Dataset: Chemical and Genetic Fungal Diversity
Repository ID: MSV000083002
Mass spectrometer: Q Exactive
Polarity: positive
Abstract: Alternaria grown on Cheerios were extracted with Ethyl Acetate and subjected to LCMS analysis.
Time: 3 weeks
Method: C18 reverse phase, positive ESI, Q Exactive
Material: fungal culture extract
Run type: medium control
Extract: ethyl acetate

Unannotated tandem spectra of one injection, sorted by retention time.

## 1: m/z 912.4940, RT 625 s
**HIGH** 484.2144	412.1569	502.2248	912.4942	841.4432	501.2175
**MID** 430.1677	842.4460	525.2413	869.4752

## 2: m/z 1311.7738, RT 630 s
**HIGH** 412.1570	912.4929	484.2150	882.4841	501.2180	502.2254	811.4333	430.1672	841.4408	525.2437

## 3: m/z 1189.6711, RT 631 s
**HIGH** 760.3722
**MID** 671.3135	761.3748	529.1994	689.3237	742.3629
**LOW** 545.1942	672.3217	712.3409	690.3232

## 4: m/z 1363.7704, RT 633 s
**HIGH** 1363.7693	484.2144
**MID** 412.1569	502.2252	841.4431	912.4937	525.2417	769.3856	697.3134	430.1680

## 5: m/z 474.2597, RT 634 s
**HIGH** 474.2592
**MID** 273.0586	229.0688
**LOW** 62.9820	456.2483	190.0836	241.0685	430.2331	430.2949	404.2165

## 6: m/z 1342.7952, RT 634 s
**HIGH** 912.4938	913.4965	484.2140	502.2244	412.1569	841.4431
**MID** 501.2171	842.4472	525.2419	485.2198

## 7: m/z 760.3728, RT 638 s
**HIGH** 184.0735	760.3723
**MID** 529.1998	671.3145	689.3232
**LOW** 86.0965	545.1947	690.3264	334.1095	433.2140

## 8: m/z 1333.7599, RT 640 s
**HIGH** 1333.7565
**MID** 935.4838	236.0892	380.2197	484.2144	905.4733	412.1577	936.4861
**LOW** 860.3998	502.2257

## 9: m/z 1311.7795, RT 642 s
**HIGH** 412.1569	484.2150	912.4940	882.4845	502.2246	501.2180	894.4832	841.4422	811.4334	525.2410

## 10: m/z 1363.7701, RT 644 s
**HIGH** 1363.7694
**MID** 484.2144	412.1571	502.2251	841.4432	912.4946	525.2420	769.3862	697.3132	430.1678

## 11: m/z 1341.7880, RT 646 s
**HIGH** 912.4937	484.2147	412.1570	841.4436
**MID** 502.2249	501.2176	913.4964	525.2417	894.4822	430.1678

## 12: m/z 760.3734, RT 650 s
**HIGH** 184.0736	760.3733
**MID** 529.2000	671.3141	689.3251
**LOW** 545.1960	86.0965	334.1107	433.2151	570.2257

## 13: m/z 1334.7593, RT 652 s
**HIGH** 1334.7599
**MID** 935.4839	236.0895	484.2143	412.1571	936.4887	380.2203	502.2259	163.0243	905.4744

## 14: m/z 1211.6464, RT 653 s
**HIGH** 1211.6472	760.3720
**MID** 935.4854	236.0895	671.3138	380.2198	689.3257	529.1988	761.3763
**LOW** 434.2672

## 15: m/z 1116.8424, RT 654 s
**HIGH** 919.7352	1116.8411
**MID** 220.0946	920.7404	639.4944	319.2244	321.2397	637.4780
**LOW** 81.0701	640.4948

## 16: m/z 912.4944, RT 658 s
**HIGH** 484.2144	412.1569	502.2249	912.4935
**MID** 841.4429	501.2175	430.1676	410.1410	525.2412	485.2190

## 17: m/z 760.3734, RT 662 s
**HIGH** 184.0735	760.3723
**MID** 529.1993	671.3146	689.3215
**LOW** 545.1949	86.0966	672.3163	334.1095	690.3256

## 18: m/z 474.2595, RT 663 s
**HIGH** 474.2586
**MID** 229.0686	273.0584	456.2490
**LOW** 190.0840	241.0681	430.2317	62.9819	173.0056	214.0819

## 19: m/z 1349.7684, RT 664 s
**HIGH** 1349.7646
**MID** 412.1571	484.2146	502.2245	236.0894	525.2429
**LOW** 485.2199	163.0241	826.4512	380.2193

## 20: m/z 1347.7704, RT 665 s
**HIGH** 1347.7717
**MID** 412.1568	825.4507	919.4850
**LOW** 935.4835	484.2141	236.0894	609.2968	380.2193	896.4985

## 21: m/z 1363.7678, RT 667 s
**HIGH** 1363.7683	484.2144	412.1569
**MID** 502.2249	841.4425	525.2416	769.3852	912.4938	697.3135	501.2176

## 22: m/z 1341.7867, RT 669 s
**HIGH** 912.4936	484.2145	412.1570	841.4432
**MID** 502.2249	501.2177	525.2414	913.4963	894.4812	430.1682

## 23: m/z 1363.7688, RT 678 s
**HIGH** 1363.7692	484.2145
**MID** 412.1569	502.2251	841.4431	912.4933	525.2411	769.3862	697.3137
**LOW** 869.4760

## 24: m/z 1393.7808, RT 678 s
**HIGH** 1393.7826
**MID** 484.2145	412.1572	450.2615	502.2247	525.2414	839.4262	912.4937	841.4429
**LOW** 942.5040

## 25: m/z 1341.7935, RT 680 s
**HIGH** 912.4941	484.2146	412.1571	841.4435
**MID** 502.2247	501.2178	913.4965	525.2410	894.4830	697.3143

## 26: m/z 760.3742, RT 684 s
**HIGH** 184.0735	760.3721
**MID** 529.1998	689.3231	671.3152
**LOW** 86.0963	433.2160	690.3261	545.1944	742.3628

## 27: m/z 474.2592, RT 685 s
**HIGH** 474.2587
**MID** 273.0581	229.0687
**LOW** 456.2504	241.0686	62.9820	173.0059	190.0836	434.2670	214.0814

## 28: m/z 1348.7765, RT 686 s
**HIGH** 1348.7761
**MID** 412.1570	484.2144	236.0896	502.2252	825.4502	935.4834	380.2191	919.4877	609.2991

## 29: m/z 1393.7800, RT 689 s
**HIGH** 1393.7806
**MID** 484.2143	450.2612	412.1566	502.2248	839.4267	525.2412
**LOW** 912.4939	841.4427	942.5034

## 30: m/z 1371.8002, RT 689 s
**HIGH** 942.5027	912.4938
**MID** 484.2142	839.4277	943.5063	412.1571	502.2256	841.4438	525.2410	910.4805
